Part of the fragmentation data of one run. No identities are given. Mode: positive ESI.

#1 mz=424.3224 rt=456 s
# m/z (Th) | norm. int.
81.031 | 1763
97.101 | 724
99.081 | 643
101.096 | 918
115.075 | 867
115.112 | 9595
116.115 | 906
117.091 | 10000
118.094 | 1015
135.102 | 581
137.105 | 329
157.123 | 333
159.138 | 685
173.119 | 705
173.154 | 8848
174.156 | 964
175.133 | 9409
176.137 | 600
177.138 | 383
185.136 | 364
191.164 | 356
193.144 | 310
231.195 | 1305
233.175 | 5547
234.175 | 697
251.185 | 422
291.218 | 2192
292.220 | 434
309.225 | 445
310.231 | 291
311.221 | 283
349.257 | 1115
367.271 | 472
369.261 | 329
407.290 | 321
408.302 | 287

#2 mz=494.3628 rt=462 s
# m/z (Th) | norm. int.
87.043 | 1153
89.056 | 1066
97.065 | 836
99.081 | 6973
109.076 | 894
115.076 | 3804
117.090 | 10000
118.070 | 980
118.095 | 1556
133.086 | 864
135.105 | 836
136.107 | 836
157.097 | 1671
157.123 | 6914
159.031 | 750
160.148 | 1210
175.134 | 7495
176.135 | 2651
177.152 | 1095
183.117 | 864
211.241 | 1124
215.169 | 2075
233.107 | 864
233.174 | 6226
234.179 | 1844
239.138 | 1038
283.176 | 1296
291.220 | 1758
292.236 | 951
293.224 | 778
311.084 | 980
349.260 | 1556
350.266 | 778
367.279 | 1874
425.305 | 1239
474.308 | 1210

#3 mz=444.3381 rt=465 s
# m/z (Th) | norm. int.
77.059 | 117
97.102 | 195
99.081 | 299
101.096 | 345
115.076 | 711
115.112 | 4075
116.116 | 260
117.091 | 10000
118.096 | 465
135.102 | 293
157.123 | 105
159.137 | 143
173.120 | 128
173.154 | 2340
174.159 | 217
175.134 | 4277
176.136 | 538
177.141 | 105
193.144 | 130
231.198 | 174
233.176 | 2260
234.178 | 296
251.187 | 258
291.216 | 607
292.218 | 110
309.225 | 274
349.258 | 463
350.261 | 108
367.270 | 167
407.301 | 167
425.306 | 121

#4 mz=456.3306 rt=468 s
# m/z (Th) | norm. int.
81.031 | 2400
97.101 | 341
99.081 | 423
101.096 | 544
115.076 | 1193
115.112 | 7964
116.115 | 1857
117.091 | 10000
118.095 | 2400
135.101 | 420
157.120 | 290
173.153 | 6021
174.157 | 1196
175.133 | 7007
176.137 | 1340
185.135 | 399
193.142 | 287
214.156 | 392
231.161 | 311
231.195 | 945
232.198 | 417
233.175 | 4226
234.179 | 836
249.205 | 278
291.217 | 1479
292.221 | 580
309.231 | 326
349.253 | 568
350.261 | 365
367.268 | 347
369.260 | 281
371.235 | 489
408.307 | 299
425.309 | 392
429.281 | 574
445.312 | 338

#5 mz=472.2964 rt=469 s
# m/z (Th) | norm. int.
107.073 | 1131
115.112 | 3533
117.092 | 1484
161.006 | 1272
162.982 | 954
173.154 | 2191
175.116 | 1237
177.162 | 1060
189.005 | 2120
191.023 | 1626
191.120 | 989
192.019 | 1166
193.020 | 1555
206.030 | 1025
209.985 | 1025
231.056 | 1307
231.116 | 1096
233.055 | 1025
246.064 | 1166
247.046 | 4099
253.039 | 954
287.087 | 1025
290.149 | 1060
304.106 | 989
305.086 | 2615
306.081 | 1096
307.102 | 1802
309.096 | 1731
313.100 | 954
347.145 | 1272
363.146 | 1166
365.148 | 1414
420.191 | 954
423.196 | 1696
472.294 | 10000

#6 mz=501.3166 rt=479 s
# m/z (Th) | norm. int.
99.075 | 4165
115.112 | 8666
115.132 | 6332
116.118 | 7331
117.092 | 4500
161.019 | 5332
164.006 | 4665
173.153 | 5000
174.062 | 5165
175.133 | 6667
191.024 | 5165
193.018 | 8330
205.000 | 7666
209.040 | 4500
211.031 | 4333
233.107 | 4665
233.184 | 5332
234.173 | 4333
247.044 | 8001
248.047 | 10000
249.058 | 6667
251.054 | 5000
264.081 | 4500
286.107 | 4665
305.082 | 5832
305.105 | 5664
308.113 | 4832
309.099 | 5000
349.241 | 5500
350.146 | 4333
365.133 | 7163
420.197 | 4500
423.192 | 6667
425.180 | 4832
482.238 | 6332
499.810 | 7834

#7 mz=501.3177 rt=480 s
# m/z (Th) | norm. int.
101.098 | 1842
108.084 | 2158
115.112 | 10000
173.152 | 2316
174.075 | 1790
191.001 | 1368
207.013 | 2106
221.006 | 1421
233.046 | 1790
239.052 | 1421
246.082 | 1578
247.048 | 5107
249.062 | 2316
251.058 | 1578
256.061 | 1473
261.130 | 1526
289.244 | 1632
290.153 | 1737
291.222 | 2737
304.104 | 3474
305.072 | 1421
307.105 | 3894
308.123 | 1578
309.093 | 2053
349.265 | 1895
365.140 | 2632
367.150 | 1526
406.798 | 1368
421.194 | 1578
423.178 | 2053
424.191 | 2053
463.232 | 1421
465.347 | 1473
481.224 | 1526
484.238 | 1368
501.317 | 9683

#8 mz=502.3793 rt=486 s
# m/z (Th) | norm. int.
87.045 | 121
99.080 | 527
101.096 | 1310
115.075 | 727
115.112 | 5669
116.079 | 215
116.115 | 427
117.091 | 10000
118.094 | 742
119.097 | 110
133.089 | 119
135.102 | 291
137.107 | 380
157.121 | 287
159.135 | 190
173.153 | 3445
173.187 | 109
174.156 | 502
175.133 | 6035
176.136 | 909
177.138 | 152
190.163 | 107
231.196 | 428
233.174 | 3059
234.177 | 303
251.187 | 172
262.189 | 109
289.233 | 116
291.216 | 1035
292.218 | 243
309.226 | 135
349.257 | 388
350.260 | 147
367.266 | 308
407.296 | 319
425.311 | 154

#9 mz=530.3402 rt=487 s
# m/z (Th) | norm. int.
101.098 | 1682
115.096 | 1355
115.112 | 2290
117.093 | 2477
117.108 | 1589
118.091 | 1309
173.152 | 3831
174.167 | 2336
175.066 | 1869
175.140 | 1449
189.004 | 1309
191.022 | 1542
192.003 | 2242
195.987 | 1309
209.033 | 2803
209.976 | 1682
231.191 | 1401
233.174 | 1495
248.048 | 1355
249.054 | 2103
265.059 | 1401
289.090 | 1823
290.097 | 1589
291.212 | 1355
304.117 | 1495
309.102 | 1355
345.090 | 1682
347.132 | 2336
348.157 | 1776
362.155 | 1355
365.142 | 2290
421.167 | 1355
425.187 | 1729
481.222 | 1869
528.837 | 1355
530.337 | 10000

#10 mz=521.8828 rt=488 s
# m/z (Th) | norm. int.
81.031 | 1617
115.112 | 10000
116.116 | 2793
117.089 | 2471
173.153 | 8442
174.155 | 3206
175.132 | 1882
176.114 | 1177
185.127 | 1765
214.153 | 1530
231.202 | 2206
232.199 | 1030
233.176 | 1382
243.179 | 3560
251.192 | 1617
261.152 | 1000
289.237 | 1471
290.179 | 1088
349.254 | 1118
429.277 | 1206
505.356 | 1647
513.374 | 1676
521.877 | 1765

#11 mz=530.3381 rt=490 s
# m/z (Th) | norm. int.
115.077 | 2266
115.110 | 2812
116.116 | 2266
117.092 | 3359
135.104 | 2891
170.977 | 2266
172.070 | 2031
173.153 | 3359
191.025 | 2031
195.136 | 2734
207.015 | 4375
209.033 | 3516
211.025 | 3203
231.197 | 2578
233.167 | 2266
247.043 | 2891
250.070 | 2812
262.077 | 2031
287.928 | 1797
289.107 | 1875
304.102 | 2344
305.088 | 4219
311.098 | 2422
347.129 | 2109
365.148 | 1953
366.158 | 2031
369.147 | 1875
406.183 | 1875
423.199 | 2891
463.222 | 1953
481.219 | 2188
530.340 | 10000

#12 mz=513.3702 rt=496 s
# m/z (Th) | norm. int.
81.032 | 1777
97.103 | 662
99.079 | 894
101.095 | 2395
115.075 | 883
115.111 | 8618
116.116 | 530
117.091 | 7715
118.095 | 1148
135.104 | 751
173.153 | 10000
174.155 | 1049
175.133 | 6128
176.135 | 574
185.130 | 695
189.144 | 618
191.161 | 717
214.153 | 552
231.159 | 585
231.193 | 1644
232.196 | 563
233.173 | 4041
234.176 | 938
243.176 | 640
289.245 | 1038
291.216 | 1192
292.215 | 585
309.230 | 574
349.257 | 629
371.232 | 629
407.298 | 740
425.308 | 861
429.295 | 740
465.338 | 938
483.341 | 695
487.329 | 695

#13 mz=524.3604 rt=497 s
# m/z (Th) | norm. int.
81.030 | 1526
115.107 | 1790
117.098 | 947
118.096 | 1105
173.158 | 2263
309.203 | 1632
316.211 | 1158
427.287 | 1578
429.294 | 1316
430.281 | 1000
505.340 | 1263
514.378 | 1000
514.880 | 947
521.021 | 1053
522.376 | 947
522.595 | 9844
524.362 | 10000

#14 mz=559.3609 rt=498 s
# m/z (Th) | norm. int.
115.113 | 1908
116.118 | 1792
135.100 | 1445
173.153 | 3296
174.072 | 2139
175.136 | 3469
176.127 | 1676
188.992 | 1387
191.022 | 2832
193.019 | 1561
204.039 | 1387
211.027 | 3179
213.029 | 1676
231.050 | 2947
233.182 | 1329
245.043 | 1619
246.064 | 1329
247.005 | 1329
249.041 | 4392
251.189 | 1503
263.073 | 1561
292.221 | 1445
305.080 | 1329
349.124 | 1676
349.266 | 1503
352.122 | 1503
363.134 | 2139
365.146 | 1849
367.143 | 1387
377.218 | 2081
406.178 | 1272
423.188 | 1676
424.206 | 1792
483.253 | 1503
559.369 | 10000

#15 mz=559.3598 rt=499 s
# m/z (Th) | norm. int.
97.065 | 1867
101.095 | 1933
115.079 | 2067
115.111 | 6267
117.090 | 1933
154.055 | 2067
173.152 | 4133
175.132 | 2200
175.156 | 2200
189.001 | 2000
192.024 | 1800
193.022 | 2400
209.031 | 2333
234.184 | 2933
247.042 | 2800
249.065 | 3600
251.056 | 2933
259.257 | 1667
265.061 | 1867
289.099 | 1667
290.098 | 1800
290.122 | 3600
290.169 | 2000
305.091 | 2067
307.107 | 1800
309.233 | 2067
348.147 | 1800
349.127 | 1600
367.142 | 1867
415.247 | 2267
423.187 | 1867
423.213 | 2400
425.192 | 1867
521.257 | 1667
539.273 | 1733
559.364 | 10000

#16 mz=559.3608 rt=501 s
# m/z (Th) | norm. int.
99.089 | 2367
101.091 | 1908
115.077 | 2213
115.112 | 4734
116.116 | 2443
117.089 | 4580
118.092 | 2671
173.155 | 4810
175.061 | 2213
175.137 | 2290
183.085 | 2900
190.013 | 2520
191.030 | 2061
207.015 | 2137
209.034 | 3589
234.054 | 1908
244.051 | 4045
247.048 | 5039
249.065 | 4810
250.061 | 3816
251.062 | 1755
252.071 | 1755
289.093 | 3281
290.156 | 2900
305.098 | 1755
307.072 | 1985
307.098 | 1755
309.105 | 1832
310.102 | 1755
347.137 | 1832
423.203 | 1908
425.188 | 2290
463.208 | 1755
464.231 | 2061
557.859 | 3130
559.365 | 10000

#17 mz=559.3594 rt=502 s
# m/z (Th) | norm. int.
115.117 | 1655
116.101 | 1655
117.090 | 3813
173.156 | 4749
191.016 | 2086
192.022 | 2517
209.017 | 4246
229.009 | 1798
233.171 | 2158
247.044 | 2302
249.057 | 2374
249.068 | 2230
250.076 | 2158
251.057 | 1726
254.061 | 2230
290.147 | 2086
291.213 | 2734
305.087 | 2158
305.132 | 1726
307.100 | 4172
308.114 | 1726
311.089 | 1942
349.282 | 2014
363.121 | 2302
365.081 | 2517
425.183 | 3237
426.212 | 1798
481.229 | 1655
483.209 | 2661
483.239 | 1726
540.268 | 1726
557.853 | 2949
559.365 | 10000

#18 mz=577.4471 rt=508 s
# m/z (Th) | norm. int.
87.047 | 1042
115.112 | 8506
116.113 | 2000
117.032 | 1127
117.090 | 1831
135.091 | 1014
157.105 | 986
173.156 | 10000
174.153 | 2225
175.134 | 2844
178.136 | 845
191.170 | 1127
214.152 | 2169
231.198 | 3774
233.176 | 3015
243.173 | 1437
252.192 | 1014
272.189 | 1042
273.163 | 845
273.199 | 873
309.224 | 1353
310.235 | 1042
330.228 | 986
337.246 | 845
445.313 | 1071
505.325 | 1971
543.395 | 1127
545.383 | 845
546.366 | 986
561.345 | 1014
563.382 | 1521
568.946 | 930
571.923 | 1240

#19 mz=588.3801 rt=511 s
# m/z (Th) | norm. int.
117.090 | 2354
173.156 | 8486
175.135 | 4285
177.070 | 1932
177.146 | 2437
189.009 | 2522
191.021 | 2185
203.094 | 1932
212.036 | 2942
215.180 | 2354
233.171 | 2017
234.139 | 2605
235.115 | 2017
249.047 | 2354
250.064 | 2354
262.074 | 2269
291.113 | 2773
292.072 | 2437
302.088 | 2017
305.090 | 2101
307.101 | 2185
312.125 | 1932
365.135 | 2017
366.152 | 1932
367.150 | 2354
369.159 | 3193
404.315 | 2437
425.188 | 2354
435.263 | 2017
521.260 | 1932
537.253 | 2017
541.406 | 2185
542.287 | 2017
580.396 | 2605
584.905 | 2437
588.379 | 10000

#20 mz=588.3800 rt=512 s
# m/z (Th) | norm. int.
115.113 | 8252
117.090 | 5918
166.127 | 3167
173.155 | 6582
174.075 | 4333
174.159 | 2000
175.126 | 2250
191.020 | 2417
191.997 | 2666
207.020 | 2250
211.029 | 2084
231.198 | 5332
233.110 | 2583
233.177 | 2500
247.049 | 2417
247.066 | 2250
248.052 | 3833
249.067 | 3667
249.211 | 3333
251.035 | 3333
253.061 | 2084
261.062 | 2333
264.057 | 2666
307.105 | 3333
351.264 | 2167
365.143 | 2917
407.295 | 2167
407.754 | 2500
420.185 | 2000
423.240 | 2250
425.180 | 2167
588.379 | 10000

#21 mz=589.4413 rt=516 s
# m/z (Th) | norm. int.
77.061 | 160
99.081 | 481
101.096 | 1115
102.099 | 150
115.076 | 1044
115.112 | 6670
115.156 | 153
116.114 | 279
117.091 | 10000
118.095 | 415
135.103 | 594
137.103 | 188
157.121 | 398
159.138 | 465
173.154 | 6426
174.157 | 1146
175.133 | 7422
176.136 | 541
203.170 | 176
231.196 | 846
233.176 | 3201
234.178 | 379
251.184 | 250
261.205 | 157
289.239 | 212
291.216 | 1584
292.219 | 417
309.227 | 238
349.260 | 679
350.265 | 279
367.273 | 205
407.301 | 510
408.303 | 369
425.311 | 300
465.345 | 253
541.394 | 248

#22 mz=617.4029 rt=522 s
# m/z (Th) | norm. int.
115.116 | 3176
117.091 | 4121
157.003 | 1418
161.008 | 1689
173.152 | 10000
173.183 | 2230
175.142 | 1757
186.983 | 2162
189.008 | 1621
191.024 | 2974
207.015 | 1351
207.081 | 2162
209.033 | 2028
234.157 | 1554
243.066 | 1689
247.042 | 3108
249.048 | 5474
251.038 | 1418
289.055 | 1824
290.244 | 1418
291.090 | 1554
308.116 | 1824
310.102 | 2095
347.137 | 1554
350.276 | 1487
363.135 | 1554
365.133 | 2703
421.194 | 1554
427.207 | 1892
465.340 | 2297
484.363 | 1418
523.262 | 1418
539.245 | 1554
540.279 | 1824
599.477 | 1554
617.398 | 1689

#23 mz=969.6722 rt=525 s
# m/z (Th) | norm. int.
76.885 | 280
218.026 | 841
243.174 | 1636
659.473 | 654
923.661 | 701
924.539 | 748
925.163 | 934
925.369 | 1168
956.067 | 514
964.738 | 1075
965.707 | 1355
966.223 | 608
967.598 | 841
967.695 | 10000
967.790 | 1121
969.674 | 1636

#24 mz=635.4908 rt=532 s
# m/z (Th) | norm. int.
99.089 | 2349
115.073 | 2013
115.110 | 6040
116.114 | 1879
117.095 | 2013
173.156 | 10000
174.163 | 2147
175.132 | 2013
177.149 | 1946
231.102 | 2214
231.195 | 7583
232.205 | 2080
233.176 | 2751
243.180 | 2349
256.161 | 2080
301.222 | 1879
365.290 | 2147
429.282 | 1879
445.270 | 2416
445.312 | 2013
483.377 | 2416
503.364 | 2416
506.346 | 1812
546.348 | 2147
563.382 | 1879
612.475 | 1879
629.455 | 1879

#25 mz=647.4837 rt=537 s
# m/z (Th) | norm. int.
99.081 | 818
101.097 | 864
115.076 | 1306
115.112 | 5469
116.116 | 482
117.092 | 10000
118.095 | 620
135.103 | 564
157.122 | 218
159.140 | 323
173.122 | 447
173.154 | 7046
174.156 | 872
175.133 | 5596
176.135 | 767
177.137 | 252
215.165 | 201
231.164 | 212
231.196 | 1243
232.202 | 204
233.175 | 3572
234.180 | 637
251.185 | 235
289.237 | 328
291.217 | 1489
293.224 | 210
309.224 | 224
349.259 | 955
350.264 | 232
367.263 | 326
407.301 | 705
465.343 | 246
466.352 | 312
484.353 | 266
523.388 | 476
581.426 | 252

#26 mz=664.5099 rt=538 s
# m/z (Th) | norm. int.
99.083 | 2500
115.112 | 10000
173.123 | 2266
173.153 | 6953
174.160 | 3203
175.135 | 2031
178.150 | 1719
214.147 | 2109
231.192 | 1953
233.178 | 2188
234.179 | 1797
249.214 | 1719
251.182 | 3438
291.217 | 2344
310.224 | 2188
369.264 | 2109
371.233 | 2109
388.284 | 2188
391.252 | 1797
407.300 | 1875
429.251 | 2109
445.321 | 2031
447.296 | 3047
485.363 | 1797
487.326 | 2422
503.355 | 2109
538.442 | 1797
539.430 | 1953
619.442 | 1797
656.495 | 1953
657.010 | 3047
664.515 | 3438

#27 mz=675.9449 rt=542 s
# m/z (Th) | norm. int.
115.103 | 2013
117.097 | 1493
173.153 | 2142
175.138 | 4221
189.006 | 1299
191.027 | 1493
193.152 | 2208
209.040 | 2208
231.176 | 1884
233.183 | 1688
234.154 | 1753
234.176 | 1299
247.019 | 1428
247.047 | 1688
249.063 | 1493
250.051 | 1818
251.060 | 1234
252.061 | 1493
262.139 | 2078
287.084 | 1688
289.099 | 1688
291.087 | 1688
305.090 | 1559
307.088 | 2598
307.118 | 1493
310.102 | 1234
334.130 | 1234
350.254 | 1234
405.177 | 1624
423.187 | 2078
425.168 | 1493
479.218 | 1428
482.296 | 1364
523.290 | 1234
579.274 | 1299
675.953 | 10000

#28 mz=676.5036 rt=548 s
# m/z (Th) | norm. int.
97.066 | 743
99.077 | 595
101.097 | 1863
115.076 | 743
115.112 | 7871
116.112 | 723
117.091 | 9248
118.094 | 664
135.102 | 734
159.135 | 1110
173.155 | 10000
174.157 | 1229
174.217 | 347
175.133 | 6489
176.138 | 743
231.197 | 1923
232.201 | 991
233.148 | 545
233.177 | 4707
234.178 | 664
235.183 | 406
273.214 | 347
289.208 | 377
291.217 | 1863
292.222 | 515
309.225 | 357
349.261 | 1694
367.271 | 505
407.301 | 723
408.304 | 595
423.339 | 456
425.307 | 387
465.340 | 783
466.347 | 585
523.385 | 694
581.425 | 396

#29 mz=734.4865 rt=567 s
# m/z (Th) | norm. int.
83.087 | 1042
101.097 | 1075
115.073 | 3811
115.113 | 6416
117.091 | 8960
135.103 | 977
157.106 | 1172
173.117 | 1010
173.153 | 10000
174.158 | 2378
175.135 | 7393
189.007 | 1661
231.195 | 8013
233.178 | 4136
234.197 | 1531
247.047 | 1140
261.134 | 1108
261.208 | 1042
277.074 | 1108
289.240 | 2605
291.211 | 2183
292.230 | 1498
331.250 | 1075
347.289 | 977
349.260 | 1271
366.141 | 977
367.263 | 1368
368.204 | 1205
405.200 | 1205
407.253 | 945
407.297 | 1368
423.183 | 977
656.322 | 1042
715.535 | 1140
730.495 | 1466
734.487 | 1564

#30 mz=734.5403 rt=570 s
# m/z (Th) | norm. int.
99.078 | 1093
101.097 | 933
115.112 | 4404
115.137 | 933
116.110 | 1093
117.091 | 6558
118.097 | 1029
135.098 | 933
159.140 | 1897
173.119 | 1897
173.155 | 10000
174.158 | 2155
175.108 | 933
175.134 | 8423
175.159 | 1832
176.136 | 1801
177.141 | 964
231.158 | 1576
231.197 | 6206
232.201 | 1639
233.177 | 4983
234.177 | 1769
249.205 | 1125
251.183 | 1479
273.210 | 1222
291.214 | 3054
293.221 | 933
311.233 | 1029
349.262 | 1543
367.276 | 933
368.265 | 997
407.300 | 2412
465.344 | 1993
466.343 | 933
581.436 | 997
601.450 | 997

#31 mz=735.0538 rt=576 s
# m/z (Th) | norm. int.
97.065 | 822
102.101 | 1178
114.971 | 904
115.079 | 1534
115.112 | 10000
116.114 | 1753
117.092 | 7427
118.100 | 1534
157.123 | 1589
159.141 | 1616
161.148 | 767
173.116 | 1534
173.155 | 9971
173.181 | 1205
174.158 | 2384
175.134 | 6304
175.209 | 959
177.156 | 795
189.136 | 795
191.139 | 822
231.197 | 2959
233.176 | 2603
234.177 | 3232
250.184 | 931
251.185 | 822
257.210 | 876
289.234 | 1479
291.172 | 1425
291.216 | 3152
292.223 | 876
331.230 | 1151
347.279 | 767
350.265 | 1425
367.269 | 795
523.381 | 1370
581.439 | 986

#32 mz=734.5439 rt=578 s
# m/z (Th) | norm. int.
77.062 | 488
101.095 | 1464
115.075 | 1544
115.113 | 7007
116.080 | 515
116.114 | 569
117.092 | 6411
118.095 | 461
119.086 | 447
159.138 | 1464
173.123 | 826
173.155 | 10000
174.159 | 962
175.135 | 6235
176.136 | 1003
191.130 | 894
191.166 | 840
203.165 | 434
231.165 | 501
231.198 | 2817
233.142 | 555
233.176 | 4431
233.217 | 488
261.166 | 501
273.209 | 691
289.243 | 461
291.220 | 1260
294.220 | 447
349.233 | 474
349.265 | 1301
367.270 | 474
407.300 | 1125
466.355 | 542
523.380 | 474
524.380 | 474
639.475 | 515

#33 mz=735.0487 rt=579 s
# m/z (Th) | norm. int.
97.054 | 906
97.067 | 936
97.089 | 1024
99.080 | 1053
101.097 | 2661
115.075 | 3508
115.112 | 5645
116.115 | 1140
117.093 | 7603
118.094 | 1930
135.117 | 1199
157.118 | 789
159.137 | 1404
173.091 | 789
173.155 | 10000
174.153 | 994
175.134 | 6055
176.140 | 1316
177.147 | 818
189.150 | 2018
197.150 | 789
231.201 | 1989
232.200 | 877
233.177 | 4883
233.275 | 1140
234.165 | 789
235.180 | 936
248.204 | 1140
273.211 | 936
289.238 | 877
291.218 | 5586
349.259 | 1345
369.294 | 877
407.305 | 1228
485.359 | 1637
523.381 | 1345

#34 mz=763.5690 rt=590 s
# m/z (Th) | norm. int.
99.080 | 986
101.097 | 2360
102.103 | 619
115.055 | 657
115.077 | 2612
115.112 | 9712
116.115 | 754
117.092 | 6133
135.106 | 1393
157.126 | 657
159.138 | 967
173.114 | 870
173.155 | 10000
174.158 | 1122
175.134 | 5552
175.174 | 561
176.137 | 870
177.148 | 1083
199.172 | 657
203.169 | 600
231.197 | 3906
233.175 | 5127
248.191 | 600
251.215 | 561
289.238 | 1044
291.215 | 3171
292.219 | 1122
309.279 | 561
328.250 | 561
347.280 | 812
349.263 | 1373
350.259 | 619
407.296 | 1160
407.338 | 580
465.339 | 1025
525.362 | 561

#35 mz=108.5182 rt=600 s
# m/z (Th) | norm. int.
79.016 | 1697
87.004 | 4666
87.999 | 2122
88.025 | 2605
89.957 | 1091
90.945 | 970
91.025 | 2546
92.004 | 2000
96.014 | 2242
97.008 | 4363
98.014 | 10000
98.865 | 1273
99.013 | 2546
101.009 | 1879
106.017 | 2303
106.146 | 970

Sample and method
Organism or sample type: Homo sapiens
Mass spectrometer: maXis
Preparation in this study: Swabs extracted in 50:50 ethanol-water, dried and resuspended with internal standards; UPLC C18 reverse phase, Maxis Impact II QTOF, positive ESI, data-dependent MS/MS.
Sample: clinical group: healthy; material: skin swab, armpit; time: Week 9; method: reverse phase C18, positive ESI, Maxis Impact II
Dataset: Lululemon clothes study
